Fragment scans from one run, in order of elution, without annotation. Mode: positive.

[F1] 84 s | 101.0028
mz,intensity
60.080,100
86.096,74
86.122,7

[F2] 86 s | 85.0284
mz,intensity
64.671,3
69.277,20
70.064,100
71.389,5
77.555,11

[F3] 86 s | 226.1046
mz,intensity
107.008,99
107.033,10
107.054,5
107.068,4
169.098,100
169.146,4
182.099,28
182.145,4

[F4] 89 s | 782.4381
mz,intensity
80.947,100
316.773,34
432.693,70
434.685,37
488.652,44
548.604,81
606.555,33
610.553,33
664.525,33
782.428,27

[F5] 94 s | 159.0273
mz,intensity
79.010,3
84.079,100
86.068,48
86.112,8
102.125,90
118.125,12
143.965,4

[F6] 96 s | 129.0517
mz,intensity
84.043,100
84.083,4
84.090,3
84.916,9
89.906,34

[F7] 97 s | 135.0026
mz,intensity
80.083,12
82.042,44
86.035,5
110.032,100
110.084,5

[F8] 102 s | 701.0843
mz,intensity
350.038,6
378.673,10
431.121,3
460.533,5
466.742,6
467.291,3
605.281,6
635.591,26
667.119,7
701.083,100

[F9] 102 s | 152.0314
mz,intensity
70.979,97
71.015,8
71.903,34
73.922,21
80.049,8
110.034,57
110.065,3
134.058,100
136.014,87
136.050,9

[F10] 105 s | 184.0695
mz,intensity
60.079,100
67.051,47
67.069,7
70.071,56
94.964,26
98.959,37
112.073,69
112.102,6
120.953,41
125.000,45

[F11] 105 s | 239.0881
mz,intensity
72.080,100
84.919,7
85.038,35
107.965,33
128.104,93
139.051,41
143.161,4
179.013,12
196.095,50
213.156,34

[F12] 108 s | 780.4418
mz,intensity
198.859,63
254.822,61
428.698,74
432.698,33
490.652,62
546.614,37
548.606,100
604.571,39
664.517,36
724.482,39

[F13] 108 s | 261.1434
mz,intensity
60.079,33
72.042,25
82.944,29
124.072,23
156.030,28
171.112,42
206.053,27
215.140,46
216.138,38
261.141,100

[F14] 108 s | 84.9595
mz,intensity
60.486,100
60.522,5
71.072,20

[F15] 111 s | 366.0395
mz,intensity
62.982,53
80.947,80
132.988,66
143.961,4
174.010,33
192.021,100
231.865,8
262.027,34
264.028,14
288.165,9

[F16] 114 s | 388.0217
mz,intensity
154.970,18
175.018,32
185.963,11
192.023,62
227.216,47
265.997,22
284.011,100
310.284,11
348.789,15
351.919,24

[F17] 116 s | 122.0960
mz,intensity
78.039,11
80.049,55
80.084,2
104.022,17
122.094,100

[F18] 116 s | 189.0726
mz,intensity
90.902,100
90.944,5
90.969,4
94.123,31
96.960,22

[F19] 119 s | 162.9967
mz,intensity
62.981,24
77.037,64
94.063,78
94.106,4
95.048,41
96.960,100
96.989,8
97.003,5
121.037,58
123.042,17

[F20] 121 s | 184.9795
mz,intensity
63.938,19
80.948,100
80.980,8
99.970,43
105.001,21
118.061,83
126.001,82
153.132,17
154.132,21
180.842,28

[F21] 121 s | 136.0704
mz,intensity
66.032,39
80.947,86
80.965,13
80.999,5
105.069,10
118.919,100

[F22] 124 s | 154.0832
mz,intensity
67.052,100
96.056,4
98.034,14
109.075,66
109.112,5

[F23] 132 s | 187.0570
mz,intensity
60.453,18
60.823,9
70.191,51
75.555,26
95.365,19
102.584,8
103.403,55
103.424,12
142.050,100
164.611,35

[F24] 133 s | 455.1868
mz,intensity
82.943,54
82.966,5
278.887,100
278.951,6
278.982,3
325.060,31
358.063,7
409.175,3
421.678,7

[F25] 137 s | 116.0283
mz,intensity
60.986,75
71.068,100
75.003,74
75.030,6
76.929,56
76.948,7
76.958,4
90.986,12
91.116,10

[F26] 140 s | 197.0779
mz,intensity
68.046,19
75.079,4
117.935,22
125.992,100
131.098,8
180.909,33

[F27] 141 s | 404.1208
mz,intensity
175.048,99
176.057,69
276.079,100
276.147,5
316.355,27

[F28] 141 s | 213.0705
mz,intensity
85.009,9
85.944,49
131.926,6
132.904,48
152.036,100
152.096,3
156.821,3

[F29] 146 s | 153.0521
mz,intensity
67.940,58
67.966,5
70.979,50
74.101,25
85.932,46
110.074,100

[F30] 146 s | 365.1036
mz,intensity
80.947,100
80.980,4
82.943,67
87.037,7
126.857,5
207.094,9
270.998,7
299.191,8
311.820,12
355.941,18

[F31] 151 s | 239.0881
mz,intensity
73.108,23
84.958,100
139.977,36
190.795,13
191.989,34
225.952,14

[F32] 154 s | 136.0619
mz,intensity
93.260,58
99.642,8
136.059,100

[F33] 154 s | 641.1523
mz,intensity
183.075,48
270.237,28
417.768,100
437.075,38
469.819,34
505.798,26
512.101,77
514.839,32
597.892,44
604.869,42

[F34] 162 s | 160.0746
mz,intensity
72.935,34
78.996,34
79.106,16
90.937,51
156.830,25
160.074,100

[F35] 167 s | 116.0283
mz,intensity
60.985,100
61.018,6
62.980,77
62.997,15
63.022,3
88.978,52
92.050,28

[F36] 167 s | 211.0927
mz,intensity
80.048,94
93.070,16
120.950,44
122.946,60
126.971,87
127.021,8
134.957,15
138.967,67
146.126,9
166.119,100

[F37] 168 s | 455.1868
mz,intensity
199.774,4
224.914,7
306.859,24
312.841,15
350.741,19
360.916,18
365.804,43
373.878,10
423.020,5
455.186,100

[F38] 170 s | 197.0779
mz,intensity
88.057,8
96.960,100
96.996,3
132.901,64
153.069,34

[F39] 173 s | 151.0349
mz,intensity
66.019,38
66.052,3
68.981,100
69.983,11
106.013,3

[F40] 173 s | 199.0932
mz,intensity
84.958,56
84.980,8
85.064,100
88.980,8
89.111,6
96.959,33
102.091,75
113.962,25
118.919,53
173.069,26

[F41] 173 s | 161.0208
mz,intensity
88.021,100
102.105,8
121.151,7

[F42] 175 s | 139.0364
mz,intensity
71.052,7
72.937,40
81.938,6
95.972,20
97.968,75
99.932,25
99.962,8
100.931,100
100.974,3
121.042,13

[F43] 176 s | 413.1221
mz,intensity
116.014,34
136.064,35
192.017,100
205.053,72
211.066,45
221.049,58
249.012,32
250.933,58
360.785,29
385.141,33

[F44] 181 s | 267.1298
mz,intensity
97.966,28
131.926,3
136.062,11
137.060,21
137.087,4
182.933,12
188.905,8
211.988,1
251.912,11
267.128,100

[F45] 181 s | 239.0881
mz,intensity
74.929,100
80.050,34
112.110,29
120.967,4
150.945,35
151.093,10
183.118,6
186.030,8

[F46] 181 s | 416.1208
mz,intensity
76.928,33
83.049,25
88.020,76
146.860,34
154.043,100
184.052,49
186.046,45
274.797,22
313.938,30
341.087,22

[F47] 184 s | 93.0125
mz,intensity
66.035,6
77.036,100
78.379,26

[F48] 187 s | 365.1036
mz,intensity
89.904,11
136.063,47
203.165,12
272.931,46
281.798,100
281.867,4
322.858,31
338.392,49
346.835,9
365.103,23

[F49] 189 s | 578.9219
mz,intensity
136.062,88
164.059,41
352.695,38
407.852,57
446.882,86
447.764,58
469.284,29
521.236,25
560.909,100
561.929,30

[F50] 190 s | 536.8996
mz,intensity
97.024,35
112.048,100
243.831,25
337.261,64
390.850,62
423.875,88
425.851,35
442.988,28
466.846,87
483.718,34

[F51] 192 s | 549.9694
mz,intensity
136.060,100
137.058,17
219.199,17
288.912,16
378.892,24
414.083,18
432.827,13
506.818,25
531.955,29
532.957,27

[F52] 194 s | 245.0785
mz,intensity
73.084,78
76.926,100
110.971,94
166.897,53
172.857,58
182.936,78
188.908,41
202.854,94
220.915,42
229.067,42

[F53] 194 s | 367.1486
mz,intensity
71.012,33
74.930,54
97.027,29
136.061,43
164.064,30
184.076,32
188.070,46
194.054,43
224.071,30
230.080,100

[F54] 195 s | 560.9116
mz,intensity
123.877,14
136.062,100
152.053,18
205.245,10
280.253,27
476.893,66
504.696,12
510.015,15
533.422,12
560.907,13

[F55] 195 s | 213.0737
mz,intensity
87.966,82
116.107,63
118.919,79
123.011,35
150.906,63
169.013,63
170.079,100
171.993,51
174.964,46
194.921,67

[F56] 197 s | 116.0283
mz,intensity
60.986,37
61.079,13
63.040,9
70.067,63
72.987,100
75.003,16
76.030,63
76.926,59
90.905,89
96.015,20

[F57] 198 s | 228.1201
mz,intensity
84.957,100
84.983,7
85.028,61
99.043,35
132.021,51
156.891,59
156.926,6
182.938,19
185.035,63
228.116,39

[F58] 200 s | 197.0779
mz,intensity
72.935,69
84.957,40
85.962,44
96.960,68
104.905,58
120.955,41
138.962,97
140.958,100
146.093,56
158.922,39

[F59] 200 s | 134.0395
mz,intensity
60.985,100
64.927,45
72.985,53
75.000,66
85.098,5
87.021,36
92.898,49
93.056,26
102.010,77
102.039,8

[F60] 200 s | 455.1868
mz,intensity
137.062,17
152.949,27
164.056,67
177.058,39
268.792,31
341.366,68
381.082,33
396.725,27
424.087,52
455.186,100

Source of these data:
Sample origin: Homo sapiens
Acquired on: 6540 Q-TOF LC/MS
Sample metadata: time: 16 h; treatment: anti-CD3/CD28 antibodies; material: MAIT cells (CD161+ TCR Va7.2+), intracellular extract
Project: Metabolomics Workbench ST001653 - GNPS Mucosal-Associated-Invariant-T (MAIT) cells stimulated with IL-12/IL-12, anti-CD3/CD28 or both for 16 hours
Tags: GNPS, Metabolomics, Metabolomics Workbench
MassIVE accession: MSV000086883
